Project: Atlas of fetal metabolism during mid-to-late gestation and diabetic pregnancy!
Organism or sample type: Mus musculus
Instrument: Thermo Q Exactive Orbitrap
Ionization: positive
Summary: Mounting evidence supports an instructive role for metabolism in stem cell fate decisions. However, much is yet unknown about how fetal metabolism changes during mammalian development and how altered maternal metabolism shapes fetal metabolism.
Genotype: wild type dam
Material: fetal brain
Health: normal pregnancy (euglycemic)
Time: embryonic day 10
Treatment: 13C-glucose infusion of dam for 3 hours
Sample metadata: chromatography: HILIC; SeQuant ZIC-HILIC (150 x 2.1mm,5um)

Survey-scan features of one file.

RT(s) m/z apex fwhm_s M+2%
1131 550.7579 4.6e4 23 -
1131 124.9434 4.4e4 33 -
1131 690.7314 4.3e4 23 -
1131 144.9192 4.1e4 30 -
1131 608.7482 4.0e4 23 -
1131 758.7399 3.7e4 23 -
1131 240.8852 3.7e4 26 -
1131 796.6957 3.7e4 26 -
1131 144.9505 3.7e4 30 -
1131 634.7396 3.5e4 23 -
1131 408.8361 3.5e4 26 -
1131 144.9383 3.5e4 23 -
1131 300.8486 3.2e4 16 -
1131 508.7923 3.2e4 20 -
1131 734.6961 3.1e4 26 -
1131 176.8996 3.1e4 16 -
1131 444.7689 3.0e4 23 -
1131 156.9449 3.0e4 50 -
1131 566.7318 2.8e4 23 -
1131 774.7133 2.7e4 23 -
1131 492.8187 2.7e4 23 -
1131 204.8892 2.7e4 20 -
1131 530.7743 2.6e4 20 -
1131 406.7737 2.6e4 16 -
1131 514.8008 2.6e4 20 -
1131 812.6697 2.5e4 26 -
1131 880.6783 2.5e4 23 -
1131 650.7137 2.4e4 26 -
1131 390.7996 2.1e4 23 -
1131 144.9043 2.1e4 23 -
1131 646.7033 2.0e4 16 -
1131 184.8899 1.9e4 20 -
1131 468.7740 1.9e4 23 -
1131 220.8631 1.9e4 23 -
1131 676.7557 1.6e4 20 -
1131 798.6941 1.6e4 26 -
1134 360.8121 2.8e5 23 -
1134 444.7941 2.2e5 20 -
1134 590.7764 2.1e5 23 28
1134 276.8303 2.1e5 23 -
